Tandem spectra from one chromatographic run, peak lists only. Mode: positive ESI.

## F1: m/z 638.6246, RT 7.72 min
337.2743 5
338.2776 10
339.2844 13
340.2926 12
341.2947 8
602.5219 2
603.5244 100
620.5963 7
621.3062 2
621.5347 14

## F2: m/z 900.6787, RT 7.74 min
184.0733 14
813.6827 53
841.5986 3
842.6624 7
900.6807 100

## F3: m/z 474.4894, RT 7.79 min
89.0606 7
107.0714 42
162.9481 7
165.0884 7
289.2663 20
414.2685 46
414.3153 90
414.8166 21
457.4621 11
474.4926 100

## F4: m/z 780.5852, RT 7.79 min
361.2719 19
389.3107 1
392.2903 1
420.3227 12
484.2774 2
597.4838 1
639.5742 7
721.4822 1
762.5741 2
780.5848 100

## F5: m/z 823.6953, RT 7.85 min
640.5997 48
764.5913 100
821.0345 3

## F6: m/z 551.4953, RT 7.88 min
81.0723 1
133.0660 1
139.1105 2
147.1134 1
199.1554 1
203.1458 2
217.1604 1
239.2317 3
255.2133 1
551.5027 100

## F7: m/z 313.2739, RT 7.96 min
57.0739 3
85.1001 2
91.0553 61
121.0285 3
127.0881 2
149.0233 78
205.0857 22
239.0698 4
257.2513 3
313.2724 100

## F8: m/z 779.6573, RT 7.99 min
59.0639 18
321.2133 14
473.3275 12
659.4808 22
719.4483 12
719.5096 100
726.6075 14
743.4548 11
744.6223 87
762.6370 11

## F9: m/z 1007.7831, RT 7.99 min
413.2645 60
616.5630 13
617.5107 98
837.6673 2
922.6506 2
947.6523 5
1007.7926 100

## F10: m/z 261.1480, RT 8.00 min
98.9766 100
99.9769 12
99.9835 10
140.0038 24
141.0043 33
158.9962 14
159.0320 23
160.0353 18
178.0552 11
201.0585 23

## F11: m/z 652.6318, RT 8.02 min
59.0631 7
337.2722 5
355.2863 13
379.2889 7
435.3505 5
575.5085 5
616.6018 4
617.5383 11
634.6041 8
652.6310 100

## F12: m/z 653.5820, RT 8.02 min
59.0626 16
355.2877 8
356.2932 5
380.2887 11
548.4798 6
576.5001 8
576.5815 6
618.5629 7
635.6161 7
653.5738 100

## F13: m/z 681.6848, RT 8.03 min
59.0636 18
60.0847 5
88.1131 14
495.2597 6
552.3361 10
576.5596 18
608.3865 15
663.6237 5
664.4589 100
681.6827 43

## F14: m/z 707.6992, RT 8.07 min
88.1135 22
262.2519 3
584.5782 2
602.5873 14
620.5795 1
620.6061 5
630.5901 1
630.6198 1
648.6232 1
707.6998 100

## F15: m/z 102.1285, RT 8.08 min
58.0688 5
60.0477 48
60.0843 38
74.0987 2
102.1287 100

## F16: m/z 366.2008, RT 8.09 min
88.1134 47
201.0461 6
223.1098 8
223.1257 4
279.0957 100
279.1883 5
283.1821 9
331.2492 7
349.2173 6
349.3028 9

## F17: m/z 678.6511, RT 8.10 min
59.0648 10
379.2921 6
381.3002 21
580.5261 15
618.2004 8
619.1734 15
620.5926 7
660.6180 18
661.4932 8
678.6439 100

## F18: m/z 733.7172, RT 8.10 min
88.1131 26
313.2733 16
449.3547 6
548.3325 14
616.1772 100
628.6253 15
674.1842 8
674.2374 13
716.6695 8
733.7087 87

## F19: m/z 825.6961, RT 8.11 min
184.0728 4
264.2700 6
467.3765 7
491.3749 5
492.3838 5
576.5070 5
645.6314 6
766.5942 8
807.6877 20
825.6852 100

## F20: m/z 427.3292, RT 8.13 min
102.1312 1
139.1109 1
162.9475 16
185.1161 6
222.0231 7
264.2703 13
397.7820 1
418.3184 19
418.8251 6
427.3275 100

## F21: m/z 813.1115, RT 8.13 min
125.0026 4
184.0727 100
628.5315 13
672.6249 15
795.6602 11
810.6184 16

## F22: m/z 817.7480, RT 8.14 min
124.9999 3
184.0735 100
185.0767 48
186.0783 19
799.6951 14
815.0892 7

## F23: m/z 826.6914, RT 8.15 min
184.0733 22
654.6138 9
778.6088 24
779.6110 3
815.6988 100
816.7028 16

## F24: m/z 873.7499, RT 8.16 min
184.0736 13
815.6983 100
873.7480 27

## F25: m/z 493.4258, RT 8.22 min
60.0841 2
102.1285 100
103.0878 2
103.1318 27
476.3007 2

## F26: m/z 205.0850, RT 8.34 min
78.9529 21
118.0849 64
119.9825 29
122.9369 45
127.9505 17
128.9598 21
145.0537 18
163.9685 100
169.9656 29
170.9641 19

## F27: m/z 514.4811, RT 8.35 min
88.1138 62
100.1132 3
102.1278 4
167.9954 2
413.2646 37
415.2038 6
431.2263 8
445.3246 6
514.4828 100

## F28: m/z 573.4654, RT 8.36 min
59.0635 15
313.2740 1
314.2878 1
430.3768 4
445.3767 2
483.3300 3
538.5323 8
541.4727 1
556.5256 5
573.4687 100

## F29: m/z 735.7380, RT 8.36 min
88.1136 20
102.1300 2
264.2743 2
617.1805 1
630.6140 8
630.6395 2
648.6303 5
700.6821 2
718.7056 1
735.7319 100

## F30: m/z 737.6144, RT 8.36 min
88.1137 13
370.3612 7
432.2896 8
579.5335 18
631.6266 7
650.6283 5
702.5705 19
720.5779 5
720.6011 5
737.6183 100

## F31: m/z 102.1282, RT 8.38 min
53.0065 1
57.0716 1
58.0687 6
59.8999 1
60.0479 46
60.0846 42
61.0682 1
74.0989 3
102.1295 100

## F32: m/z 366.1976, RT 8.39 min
88.1129 49
139.0198 3
181.0619 5
201.0462 12
223.1085 5
279.0926 100
279.1885 2
331.2549 5
349.2945 2

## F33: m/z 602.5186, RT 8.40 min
88.1134 50
369.3565 2
385.3134 2
585.5396 6
602.5186 100

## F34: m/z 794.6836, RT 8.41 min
88.1136 3
184.0724 7
264.2699 7
577.5165 10
614.6301 5
644.6059 6
670.6100 3
734.5511 6
759.6443 8
794.6863 100

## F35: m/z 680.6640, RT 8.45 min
59.0635 12
369.3530 3
381.3017 3
383.3139 6
407.3146 6
575.5060 4
604.5994 3
607.3933 4
663.4522 14
680.6628 100

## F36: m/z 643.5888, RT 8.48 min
313.2715 21
314.2758 20
341.2987 6
343.3214 5
369.3406 31
370.3380 22
538.5016 7
606.5528 6
608.5676 100
626.5891 8

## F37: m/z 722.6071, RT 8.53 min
147.1171 3
161.1327 4
243.2090 3
301.2161 4
319.2237 9
369.3500 100
607.5638 2
687.5674 11
705.4916 2
722.6044 63

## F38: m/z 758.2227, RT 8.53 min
147.0642 2
184.0713 2
221.0826 3
281.0493 16
341.0160 7
355.0677 6
415.0346 5
429.0874 8
503.1039 13
758.2167 100

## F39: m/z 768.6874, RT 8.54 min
88.1132 17
184.0725 3
282.2824 3
369.3491 1
389.2991 1
579.5266 2
579.5551 1
627.5374 2
686.5820 2
768.6802 100

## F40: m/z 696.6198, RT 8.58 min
293.2122 4
311.2197 3
369.3512 50
381.3176 7
579.5278 6
580.5441 3
581.5407 92
651.6481 5
679.5633 10
696.6212 100

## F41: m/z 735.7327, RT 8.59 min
88.1133 21
262.2520 2
264.2690 1
612.6071 1
618.6201 6
630.6180 12
636.6274 2
648.6282 6
718.5386 1
735.7320 100

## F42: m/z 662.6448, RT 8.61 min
264.2683 12
266.2817 2
278.2844 21
296.2952 3
429.3650 2
445.3694 3
626.6190 8
644.6311 100
662.6420 33

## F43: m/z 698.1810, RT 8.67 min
147.1165 2
161.1320 2
295.2265 3
367.3353 3
369.3514 100
563.4818 2
638.1536 11
645.5602 6
663.5695 13
698.1782 6

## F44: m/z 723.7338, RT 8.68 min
88.1135 38
264.2690 3
369.3508 17
370.3547 22
600.6031 2
618.6149 22
636.6270 9
688.5753 3
706.5825 2
723.7312 100

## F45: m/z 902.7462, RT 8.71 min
293.2100 6
575.5008 27
577.5131 2
603.4572 4
605.4746 25
629.4738 53
631.4896 2
867.7079 5
885.7172 9
902.7395 100

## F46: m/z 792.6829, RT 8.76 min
88.1129 24
184.0710 2
308.2944 4
387.2917 4
512.4472 2
607.5577 5
757.6127 1
790.0685 2
790.1761 2
792.6793 100

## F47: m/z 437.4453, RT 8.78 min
88.1132 100
102.1278 5
149.0230 10
150.0251 5
279.1603 4
280.1590 5
350.2138 8
350.3443 20
392.2893 24
437.4482 76

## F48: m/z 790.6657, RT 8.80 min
88.1130 13
184.0713 4
429.3747 1
445.3757 1
605.5469 24
647.5588 1
649.6339 2
730.4194 1
755.7141 1
790.6654 100

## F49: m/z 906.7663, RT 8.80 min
184.0726 2
491.3755 2
577.5178 15
589.4821 9
615.4964 15
747.6143 6
853.7300 4
871.7367 17
889.7196 3
906.7660 100

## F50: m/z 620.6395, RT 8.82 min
254.2831 2
266.2841 10
284.2941 2
354.3703 4
525.2193 2
533.3469 3
602.6228 20
603.4057 3
603.5947 2
620.6317 100

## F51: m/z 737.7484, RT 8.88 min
88.1140 67
264.2687 9
614.6225 4
632.6335 51
650.6433 21
735.3907 1
737.7473 100

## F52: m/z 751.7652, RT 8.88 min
88.1134 1
102.1289 53
264.2695 3
614.6306 1
632.6324 17
633.6318 3
634.6390 10
650.6442 8
652.6520 3
751.7611 100

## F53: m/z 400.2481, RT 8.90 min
74.1028 3
88.1140 100
102.1287 3
271.1556 12
275.1538 3
311.2917 7
383.2636 7
400.2528 50

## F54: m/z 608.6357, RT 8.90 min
268.2992 21
286.3103 4
340.3558 7
590.6207 26
591.6021 1
608.6321 100

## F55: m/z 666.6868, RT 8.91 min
59.0630 4
88.1150 2
369.3513 14
630.6371 3
631.5253 3
631.5574 4
648.6591 22
649.6235 3
656.6462 2
666.6779 100

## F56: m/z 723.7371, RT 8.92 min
74.0980 6
88.1137 10
89.1176 4
369.3499 11
370.3549 15
608.5674 7
632.6310 30
650.6412 12
706.6136 4
723.7361 100

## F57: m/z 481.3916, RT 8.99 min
88.1129 100
89.1158 48
90.1204 11
102.1278 5
132.1388 3
380.1879 2
380.2137 4
394.2396 4
394.2614 3
413.2640 18

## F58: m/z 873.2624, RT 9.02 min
59.0619 4
184.0725 2
576.4958 2
686.6375 2
786.5966 20
813.5381 4
813.5990 2
855.7431 4
856.7085 3
873.2651 100

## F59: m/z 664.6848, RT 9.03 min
264.2683 11
266.2846 2
278.2841 26
292.2986 3
296.2946 4
616.6393 2
628.6365 11
646.6478 100

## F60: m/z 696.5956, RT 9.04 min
293.2099 9
311.2185 11
369.3501 90
370.3528 6
579.5268 5
581.5399 52
660.6683 4
678.6741 44
679.5671 9
696.5996 100

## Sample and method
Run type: pooled QC
Method: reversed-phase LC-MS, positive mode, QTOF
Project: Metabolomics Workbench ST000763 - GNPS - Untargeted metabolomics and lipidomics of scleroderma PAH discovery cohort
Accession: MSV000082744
